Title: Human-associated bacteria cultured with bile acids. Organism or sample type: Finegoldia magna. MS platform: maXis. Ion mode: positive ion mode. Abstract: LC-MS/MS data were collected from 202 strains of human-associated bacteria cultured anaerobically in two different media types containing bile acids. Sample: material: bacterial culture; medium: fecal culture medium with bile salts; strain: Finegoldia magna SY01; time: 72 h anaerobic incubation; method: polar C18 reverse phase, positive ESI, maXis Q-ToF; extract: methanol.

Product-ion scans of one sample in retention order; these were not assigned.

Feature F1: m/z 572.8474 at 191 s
ions = [(474.2214,14),(443.7120,12),(412.9091,13),(401.7179,40),(401.2256,46),(360.1690,11),(342.1702,13),(339.7097,16),(327.6883,11),(313.6941,18),(311.1792,12),(279.1399,13),(275.1274,12),(270.1461,15),(249.1224,12),(233.1788,17),(233.0974,15),(230.1663,12),(219.1439,14),(217.0776,13),(211.1479,39),(199.1473,27),(184.0721,18),(183.1488,54),(169.1362,17),(155.0768,18),(110.0755,12),(86.0974,100)]

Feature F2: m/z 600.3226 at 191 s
ions = [(444.2449,7),(395.2644,5),(362.1928,3),(361.1958,22),(360.1915,100),(296.1990,15),(264.1411,6),(263.1391,45),(230.1143,4),(198.1313,3),(197.1284,11),(187.1464,4),(169.1358,5)]

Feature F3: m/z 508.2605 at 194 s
ions = [(495.2626,15),(467.2659,23),(446.2326,14),(424.2264,14),(411.2199,16),(382.1800,16),(362.1646,13),(361.6688,13),(358.1987,38),(348.1927,39),(333.2169,14),(311.1410,28),(303.1671,21),(282.1843,23),(277.1530,17),(275.1667,20),(261.1173,16),(250.1035,14),(235.1059,16),(227.1057,30),(199.1088,32),(185.1298,23),(157.1315,16),(136.0770,100),(132.1020,34),(120.0817,13),(119.0504,14),(86.0965,61)]

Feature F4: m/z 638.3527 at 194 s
ions = [(570.3580,5),(534.2606,7),(518.2459,6),(501.2454,5),(482.2978,12),(478.2884,6),(436.2163,6),(422.1683,8),(421.1704,5),(374.2419,5),(329.2218,5),(310.2168,9),(292.1299,9),(286.1776,32),(280.1706,5),(277.1548,5),(261.1608,37),(258.1092,9),(249.1618,4),(233.1652,8),(197.1307,9),(175.0946,4),(174.0961,12),(173.0930,100),(169.1334,13),(116.0720,45),(87.1012,5),(86.0973,20)]

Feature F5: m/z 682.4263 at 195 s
ions = [(682.4257,19),(679.3143,18),(576.3290,25),(567.8617,17),(567.3380,35),(522.8000,17),(511.8047,16),(511.2983,22),(510.8059,49),(496.7974,18),(461.2610,17),(454.7490,18),(447.2647,18),(441.3045,19),(376.2230,25),(360.1939,19),(275.1909,16),(258.1614,16),(231.1727,37),(229.1592,27),(226.1154,18),(213.1582,28),(213.1259,77),(211.1449,22),(185.1658,91),(183.1484,40),(155.0841,43),(86.0966,100)]

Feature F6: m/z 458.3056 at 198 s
ions = [(449.3280,10),(434.2861,6),(432.2955,9),(393.2305,10),(376.1942,6),(375.2336,6),(374.2145,10),(365.2377,28),(364.2319,82),(347.2358,8),(346.2258,11),(320.2431,10),(280.1522,10),(261.1345,12),(251.1529,38),(250.1455,6),(233.1418,11),(230.1527,8),(229.1559,100),(227.1754,6),(223.1506,19),(199.1098,7),(183.1503,10),(178.1345,6),(142.0235,6),(110.0729,64),(86.0964,9),(80.9478,9)]

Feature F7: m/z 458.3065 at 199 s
ions = [(450.3324,7),(449.3239,8),(433.2967,7),(392.2236,7),(376.1984,6),(374.2231,9),(365.2374,22),(364.2347,68),(346.2204,7),(329.1947,4),(324.2359,8),(319.2191,4),(301.2002,4),(279.1434,6),(262.1406,5),(261.1348,10),(251.1508,26),(230.1616,8),(229.1558,100),(223.1547,16),(212.1519,4),(211.1434,8),(183.1469,10),(166.0612,6),(138.0677,16),(116.0737,5),(110.0720,73),(86.0971,27)]

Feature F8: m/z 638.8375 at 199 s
ions = [(626.3761,6),(602.0169,5),(508.2564,5),(496.2864,6),(483.3045,8),(482.2980,12),(459.2727,7),(390.2004,5),(374.2531,18),(356.1462,8),(310.2115,7),(286.1761,11),(277.1495,6),(277.1267,5),(265.1216,10),(261.1593,30),(259.0930,10),(249.1607,8),(234.1667,8),(233.1662,14),(174.0988,16),(173.0930,100),(169.1353,15),(127.0867,5),(120.0828,13),(117.0765,5),(116.0702,56),(86.0954,14)]

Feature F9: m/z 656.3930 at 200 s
ions = [(654.7354,9),(654.4326,7),(622.4695,6),(522.5824,7),(505.6948,5),(454.2249,6),(435.8628,7),(397.2523,8),(396.2687,5),(377.7547,7),(362.1948,7),(361.1907,22),(360.1924,100),(358.1691,5),(328.2241,9),(279.1914,6),(264.1421,25),(263.1396,58),(233.0948,5),(230.1091,9),(217.1541,7),(199.1819,8),(197.1356,7),(195.1185,8),(129.0998,8),(120.0807,7),(102.0530,5),(86.0988,7)]

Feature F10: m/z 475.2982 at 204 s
ions = [(444.2647,6),(435.0291,7),(433.3103,6),(399.2263,8),(398.2246,25),(398.1900,6),(365.3433,6),(363.8418,6),(354.2158,6),(336.2106,6),(311.0840,8),(302.1150,7),(301.2372,10),(279.1476,6),(261.1394,6),(251.1507,16),(245.1315,6),(234.1414,10),(233.1720,11),(233.1382,8),(230.1553,10),(229.1556,100),(224.1671,7),(223.1620,10),(219.1268,6),(206.9326,7),(183.1473,9),(171.0734,7)]

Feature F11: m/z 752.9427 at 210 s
ions = [(751.4326,11),(744.7241,7),(717.3739,5),(715.3326,6),(697.9439,6),(638.3487,9),(611.8813,5),(601.5754,5),(598.1870,8),(584.3109,5),(571.8019,6),(564.7991,6),(544.3200,5),(474.3033,7),(466.2669,6),(459.2599,9),(450.9302,6),(376.2249,6),(361.1943,24),(360.1893,100),(263.1394,19),(239.1035,6),(229.1547,6),(226.1218,5),(197.1340,11),(195.1142,10),(159.1001,8),(136.0480,5)]

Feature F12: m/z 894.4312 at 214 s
ions = [(887.4346,9),(743.3559,10),(737.2593,12),(703.1881,10),(658.9985,12),(651.2375,10),(644.0162,11),(582.7592,12),(566.2313,17),(558.2675,11),(521.2631,28),(516.8137,11),(511.5979,10),(478.7137,10),(442.1814,14),(393.1763,10),(359.1976,16),(358.1969,100),(341.1895,13),(299.8239,12),(227.1060,29),(203.1026,10),(197.1267,10),(159.0948,11),(136.0751,28),(130.0571,11),(120.0819,10),(86.0972,23)]

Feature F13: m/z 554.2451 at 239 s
ions = [(554.2475,100),(549.5519,1),(538.2331,3),(537.2410,5),(536.2403,11),(535.7639,1),(520.2355,1),(519.2363,2),(518.2243,3),(502.2412,2),(502.0909,1),(486.2216,1),(481.2416,1),(481.0221,1),(459.8779,1),(416.6655,2),(395.2486,1),(380.1493,1),(361.0860,1),(339.1234,1),(337.1320,1),(335.9779,1),(326.0852,1),(245.1131,1),(225.1285,1),(188.9190,1),(168.1007,1),(98.0995,2)]

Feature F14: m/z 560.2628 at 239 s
ions = [(560.2631,100),(558.2422,4),(555.2406,2),(554.2469,2),(551.9872,1),(540.2293,2),(534.1824,1),(525.2555,1),(524.2535,3),(522.2565,1),(517.1409,1),(512.2002,2),(507.2678,1),(476.8246,1),(468.9944,1),(464.9157,1),(463.1897,1),(443.6952,1),(404.1931,2),(384.8492,1),(370.8512,1),(328.0956,1),(319.2392,1),(266.8950,1),(245.1759,1),(244.0249,1),(225.1516,1),(110.0726,1)]

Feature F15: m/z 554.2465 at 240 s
ions = [(554.2454,100),(538.2493,3),(537.2773,1),(537.2440,2),(537.1777,2),(536.2339,12),(536.1379,1),(519.2207,2),(519.1682,2),(518.2203,5),(501.2258,1),(453.0455,1),(448.2289,1),(401.2642,1),(395.2582,1),(393.0222,1),(389.0708,1),(326.8671,1),(319.3270,1),(311.1670,1),(297.1097,1),(297.0110,1),(243.1734,1),(240.9301,2),(182.0854,1),(181.1572,1),(172.8607,1),(163.9775,2)]

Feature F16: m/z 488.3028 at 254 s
ions = [(471.2909,39),(470.2949,83),(450.7559,23),(427.3034,29),(414.2719,44),(413.2680,100),(408.1570,22),(399.2705,33),(398.2119,33),(386.9548,32),(372.9524,26),(366.8856,22),(364.8789,26),(356.8246,23),(351.0468,27),(343.8083,26),(339.4017,47),(323.1531,37),(277.1192,29),(273.8582,38),(262.9508,36),(254.9497,37),(217.1214,23),(166.9390,27),(156.9538,33),(128.9524,29),(124.0839,36),(99.9836,33)]

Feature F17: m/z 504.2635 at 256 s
ions = [(504.2624,100),(487.2620,11),(486.2568,15),(468.2369,4),(453.0883,4),(429.2245,4),(425.2602,4),(423.9803,5),(408.8307,4),(405.2280,4),(397.0920,5),(382.7937,4),(375.8191,5),(362.8174,4),(359.9677,5),(347.0136,4),(326.2097,5),(320.8579,5),(313.2824,6),(300.0305,5),(297.0526,5),(284.9739,4),(270.0936,6),(191.0262,4),(140.9996,5),(118.0031,6),(84.9626,5),(84.0454,5)]

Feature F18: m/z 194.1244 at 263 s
ions = [(177.1264,7),(170.9672,5),(165.0886,7),(137.9631,4),(137.0747,6),(136.0416,4),(135.0435,100),(126.9375,6),(122.0593,6),(113.9622,4),(108.0512,10),(107.9791,6),(107.9300,8),(107.0503,38),(102.9519,6)]

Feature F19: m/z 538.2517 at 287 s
ions = [(538.2496,100),(536.2422,5),(521.2444,14),(520.2311,7),(518.3112,7),(518.2150,7),(511.8256,5),(503.2388,5),(502.2209,17),(464.8146,7),(387.1763,7),(386.7610,8),(332.9358,6),(314.9107,9),(226.0538,7),(184.0716,7),(162.0094,6),(159.1173,8),(104.1127,9),(101.0713,7),(80.9505,6)]

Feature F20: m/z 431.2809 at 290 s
ions = [(431.2836,100),(429.2621,20),(393.1837,5),(389.7832,10),(388.9116,12),(377.9489,11),(331.0975,9),(322.1236,6),(315.1089,9),(285.9273,12),(250.9002,7),(228.1358,8),(164.9257,10),(158.9658,6),(129.1056,9),(104.0533,10),(90.9763,25)]

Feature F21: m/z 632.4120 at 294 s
ions = [(483.2655,5),(466.2599,7),(465.2524,20),(448.2498,3),(447.2425,13),(432.2766,3),(431.2782,21),(410.7575,4),(410.2589,4),(374.2810,6),(373.2747,23),(357.2674,4),(356.2671,26),(355.2637,100),(337.2531,4),(319.2438,4)]

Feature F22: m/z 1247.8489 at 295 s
ions = [(841.5690,8),(840.5667,25),(839.5637,49),(449.2893,7),(433.2805,4),(432.2811,23),(431.2770,100),(373.2753,5)]

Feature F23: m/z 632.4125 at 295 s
ions = [(466.2548,8),(465.2519,36),(448.2423,6),(447.2454,19),(432.2764,7),(431.2769,27),(410.2547,4),(374.2862,6),(373.2749,19),(357.2712,3),(356.2682,22),(355.2642,100),(337.2519,4)]

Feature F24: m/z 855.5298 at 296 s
ions = [(855.5251,100),(771.1784,5),(736.0983,5),(698.0912,5),(688.8610,4),(651.3832,11),(651.1921,6),(623.0241,6),(553.1713,4),(484.2798,11),(483.2637,23),(466.2553,9),(465.2513,30),(457.2292,5),(453.2499,12),(449.2523,9),(448.2466,23),(447.3950,6),(447.2426,23),(443.0617,5),(417.1663,7),(409.2136,5),(355.2581,5),(296.9990,5),(247.1678,7),(226.9528,9),(174.9476,5),(153.0447,6)]

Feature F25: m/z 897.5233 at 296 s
ions = [(861.5400,8),(856.5374,8),(840.3005,4),(830.2588,4),(820.2762,4),(805.3102,4),(779.1514,4),(772.1240,3),(732.6436,5),(645.3815,4),(521.2526,4),(520.2895,5),(511.2134,3),(492.2253,9),(491.2332,26),(490.2388,32),(489.2339,100),(489.1247,3),(480.1994,4),(454.2563,5),(453.2683,15),(432.2820,8),(431.2753,8),(431.2427,4),(409.2605,5),(357.2701,4),(200.9488,7),(183.1523,4)]

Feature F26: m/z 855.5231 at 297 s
ions = [(855.5331,100),(751.1749,8),(704.1512,6),(645.1193,6),(644.0258,5),(593.1738,5),(591.2787,7),(523.1920,6),(521.1721,5),(484.2744,5),(483.2632,10),(481.2106,6),(469.2491,5),(466.2492,15),(465.2599,41),(457.2396,9),(453.2664,14),(448.2724,6),(447.2422,33),(447.1887,9),(443.7239,6),(432.3549,5),(432.2852,5),(431.2748,5),(403.0107,5),(355.2661,8),(184.0764,6),(136.0744,6)]

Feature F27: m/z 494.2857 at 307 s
ions = [(494.2896,100),(474.2467,8),(466.2442,11),(465.2579,7),(447.7936,5),(447.2372,9),(447.2019,9),(438.0078,8),(437.7380,10),(434.2170,9),(431.2539,6),(431.1988,12),(412.2723,9),(388.9605,8),(376.9129,8),(349.0538,11),(339.0395,13),(311.0332,8),(302.8839,6),(290.8866,10),(288.9249,10),(283.0316,7),(269.9400,8),(220.9350,19),(128.9525,10),(90.9730,7),(82.9443,8)]

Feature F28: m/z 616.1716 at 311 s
ions = [(557.1553,62),(550.8195,52),(540.0087,96),(532.0210,54),(499.0315,52),(492.8510,54),(477.9701,62),(475.9923,100),(460.2522,54),(447.2461,55),(443.3108,51),(438.8761,55),(393.9774,68),(355.1355,56),(343.9926,72),(331.9510,83),(320.9028,51),(304.9367,80),(296.9835,63),(289.9425,79),(286.9909,51),(274.9342,69),(255.9620,66),(249.9502,65),(247.9402,82),(222.8802,52),(214.9964,51),(80.9476,99)]

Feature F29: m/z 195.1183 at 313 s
ions = [(193.0082,6),(170.9548,7),(168.9277,9),(166.9685,7),(162.0184,7),(151.0639,7),(148.8972,8),(141.9675,9),(136.8863,7),(136.0466,13),(135.0446,100),(121.0910,9),(107.0495,48),(90.9033,7),(85.9437,9),(77.0365,9)]

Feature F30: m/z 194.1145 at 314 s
ions = [(154.9586,4),(151.0590,8),(136.9924,3),(136.0775,6),(136.0476,9),(135.0440,100),(135.0045,4),(134.0633,10),(112.9640,3),(107.0485,41),(83.9297,4),(81.0731,7)]

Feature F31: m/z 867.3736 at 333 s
ions = [(645.7183,3),(455.1711,11),(454.1739,28),(453.1690,100)]

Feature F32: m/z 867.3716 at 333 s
ions = [(455.1665,20),(454.1699,26),(453.1669,100),(437.2040,4),(90.9782,3)]

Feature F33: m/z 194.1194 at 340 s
ions = [(194.1171,5),(186.9370,4),(178.9606,6),(168.9282,7),(152.0021,6),(138.9282,5),(137.0753,5),(136.0984,8),(136.0433,16),(136.0083,7),(135.0448,100),(107.0509,33),(79.0575,10)]

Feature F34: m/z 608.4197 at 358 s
ions = [(467.2675,11),(450.2608,10),(449.2571,27),(432.2480,5),(431.2496,16),(412.2698,4),(394.2663,3),(359.2834,7),(358.2822,28),(357.2792,100),(339.2677,7),(247.1656,3),(181.1241,4)]

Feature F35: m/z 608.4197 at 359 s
ions = [(608.4202,5),(468.2679,5),(467.2670,13),(450.2625,7),(449.2562,19),(431.2462,14),(415.2933,5),(412.7754,5),(412.2696,4),(404.7663,6),(403.2667,4),(394.2680,3),(359.2851,5),(358.2864,36),(357.2808,100),(339.2711,4),(321.2631,3),(275.1988,3),(262.1848,4),(261.1905,3),(248.1693,5),(243.2086,4),(221.1547,4),(215.1780,5),(201.1645,3),(196.1467,3),(135.1205,8),(121.1009,4)]

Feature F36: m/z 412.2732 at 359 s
ions = [(395.2264,9),(358.2859,13),(357.2803,100),(355.2560,7),(303.0117,5),(291.2249,5),(261.1932,6),(249.1853,7),(248.1784,6),(247.1703,6),(243.2105,9),(233.1566,5),(231.1747,7),(229.1934,5),(215.1840,6),(209.1548,5),(203.1841,12),(189.1657,11),(184.0208,5),(181.1279,9),(179.1064,7),(163.1510,7),(158.9982,5),(149.1340,5),(147.1165,6),(137.0943,6),(133.0675,6),(81.0731,7)]

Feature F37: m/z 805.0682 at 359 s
ions = [(434.2976,5),(433.2937,18),(416.2858,21),(415.2820,100)]

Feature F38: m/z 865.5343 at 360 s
ions = [(862.8798,4),(849.0176,4),(815.4745,3),(781.1877,3),(726.9881,3),(685.0208,3),(639.8564,5),(623.3474,4),(566.2137,4),(538.2411,3),(530.8437,4),(478.2846,10),(476.2386,8),(475.2354,48),(474.2375,20),(473.2388,100),(461.2510,4),(460.2740,7),(443.1826,4),(438.2605,6),(438.1940,3),(437.2608,21),(298.1247,4),(241.1925,3),(140.0683,4),(85.0603,4),(82.9435,4),(80.9467,6)]

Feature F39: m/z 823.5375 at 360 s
ions = [(823.5397,100),(821.5351,8),(788.2265,7),(764.3134,8),(706.1765,8),(696.1727,7),(684.9886,10),(657.0528,9),(627.9099,8),(627.4168,8),(620.2762,16),(609.8635,8),(602.4014,9),(513.1510,12),(480.8052,7),(468.2647,16),(467.2690,36),(450.2910,8),(449.2592,74),(437.2664,26),(437.1901,18),(436.2374,7),(431.2872,11),(431.2498,20),(429.2325,9),(428.1118,8),(410.2621,9),(100.9992,8)]

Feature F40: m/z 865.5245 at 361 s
ions = [(850.0005,4),(815.3253,4),(810.5745,4),(729.2764,4),(673.1877,4),(641.1920,5),(607.2162,4),(588.2963,4),(582.8448,4),(578.2821,5),(563.0223,4),(551.2738,5),(508.1927,4),(483.2362,4),(476.2430,9),(475.2365,30),(474.2382,24),(473.2416,100),(467.2729,5),(448.1167,9),(438.2774,9),(437.2584,39),(422.0593,4),(337.2659,4),(245.1409,5),(128.9582,4),(82.9430,3),(80.9512,12)]

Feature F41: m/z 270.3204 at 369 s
ions = [(247.8644,18),(227.8856,15),(213.1319,28),(209.0931,20),(202.9784,16),(187.2187,25),(186.2231,100),(184.2111,28),(154.9316,18),(149.9401,22),(105.0769,24),(100.9329,24)]

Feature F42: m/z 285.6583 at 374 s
ions = [(283.3096,30),(247.0334,60),(243.8664,34),(243.1337,100),(240.9193,73),(228.9775,32),(204.8566,23),(184.0729,43),(176.1458,36),(165.0990,70),(133.0994,36),(113.0590,48),(95.0863,42)]

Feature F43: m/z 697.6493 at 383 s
ions = [(632.9869,10),(566.1117,7),(547.7248,10),(452.8422,7),(448.8312,9),(447.0066,6),(435.2643,6),(391.2831,7),(364.9744,7),(364.2121,7),(362.3302,7),(361.3248,39),(360.3266,100),(356.8697,7),(320.8698,7),(301.9143,7),(273.2296,7),(261.1640,11),(256.9721,9),(244.8483,8),(227.9656,10),(226.9520,15),(218.9173,6),(216.9521,9),(200.0592,6),(190.9369,8),(174.9389,9),(128.9555,6)]

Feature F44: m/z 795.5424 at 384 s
ions = [(795.5448,100),(738.4438,9),(733.4395,11),(628.2931,10),(623.1849,8),(602.7569,8),(562.0070,10),(556.8832,8),(545.1520,10),(522.8282,8),(521.7883,8),(499.8155,12),(479.1139,12),(458.2199,9),(437.1942,8),(430.9158,8),(392.8563,9),(389.8562,9),(377.8926,8),(320.8679,10),(320.2196,11),(254.9137,10),(238.8872,9),(184.8898,11),(184.0798,25),(174.9967,14),(138.0533,13),(128.9530,15)]

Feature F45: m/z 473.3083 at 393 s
ions = [(473.3100,100),(471.3286,14),(468.9805,7),(420.2467,5),(416.3099,6),(415.2974,19),(411.2746,5),(404.0114,5),(378.1839,5),(301.1443,11),(262.8695,9),(240.1847,11),(238.9081,7),(228.7608,12),(227.2032,8),(226.8791,6),(201.9566,10),(200.9567,12),(136.0069,4),(90.9772,8)]

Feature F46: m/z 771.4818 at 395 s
ions = [(771.4876,100),(666.8515,9),(635.4356,7),(547.2490,9),(464.9427,10),(454.7718,7),(446.9085,8),(437.1919,11),(432.8395,12),(432.8068,8),(430.9069,9),(428.8959,11),(404.9889,11),(391.2039,8),(386.7674,7),(378.9068,8),(369.0489,8),(362.9184,31),(358.2697,8),(322.8846,9),(310.9429,11),(242.9624,8),(226.9518,63),(200.9552,22),(184.0761,10),(159.9685,8),(158.9602,9),(140.0677,18)]

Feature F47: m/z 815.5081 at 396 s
ions = [(815.5140,45),(813.4343,9),(812.5389,11),(776.6222,8),(745.3681,8),(730.4009,9),(640.1014,8),(637.1437,10),(514.8942,12),(481.3933,11),(473.8423,14),(472.8997,10),(408.3409,8),(404.8232,8),(384.8726,9),(357.8878,9),(354.9138,11),(354.2433,7),(336.9264,17),(320.8629,9),(310.9275,18),(254.8855,11),(230.8857,11),(226.9517,12),(200.9544,44),(184.0718,100),(158.9614,8),(90.9744,7)]

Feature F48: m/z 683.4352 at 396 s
ions = [(683.4380,100),(681.4758,10),(681.1544,7),(649.1537,6),(616.3786,7),(521.3214,5),(499.1610,6),(461.1865,5),(444.7603,7),(437.2648,5),(436.2681,9),(435.1902,6),(433.0905,8),(388.8442,4),(362.8475,8),(346.7915,5),(345.2392,13),(343.2169,11),(336.9403,7),(272.8596,10),(270.1411,9),(253.1195,13),(226.9551,8),(216.9201,7),(117.9588,8),(90.9749,6)]

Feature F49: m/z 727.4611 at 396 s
ions = [(727.4597,100),(723.6451,6),(689.3784,8),(667.4049,6),(606.2823,6),(543.3714,6),(536.3470,7),(532.1124,7),(498.1949,7),(458.8647,6),(438.1942,7),(424.7699,8),(424.1136,12),(390.8658,7),(388.8534,6),(388.2299,7),(326.9891,7),(322.8580,8),(320.0260,6),(291.1736,11),(279.1603,7),(273.1721,7),(252.8682,16),(218.9203,7),(184.0732,44),(156.9838,8),(104.1054,10),(90.9750,7)]

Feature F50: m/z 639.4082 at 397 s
ions = [(639.4117,100),(637.3948,4),(637.1014,4),(572.8418,4),(548.0834,7),(531.0663,3),(446.9218,3),(439.8185,3),(393.2924,6),(343.1324,4),(296.8576,3),(284.9269,6),(253.0965,5),(246.1105,4),(232.9086,4),(226.9604,4),(218.9107,4),(216.1412,5),(200.9464,10),(196.0219,4),(162.8994,5),(160.9697,7),(147.1191,6),(142.0909,7),(135.0057,6),(128.9562,8),(119.8749,3),(90.9777,5)]

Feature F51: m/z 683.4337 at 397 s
ions = [(683.4333,100),(680.4682,8),(679.4227,9),(567.1580,8),(510.9711,8),(507.1342,8),(505.9804,10),(499.1383,7),(488.2864,17),(456.8349,8),(453.9091,8),(443.2436,9),(399.3004,9),(398.9984,9),(377.2372,10),(371.0932,9),(358.8397,9),(345.2368,23),(303.1451,8),(301.1701,9),(286.1684,8),(280.9126,8),(252.8817,8),(200.9485,8),(185.8896,8),(184.8912,9),(115.0750,10),(90.9754,8)]
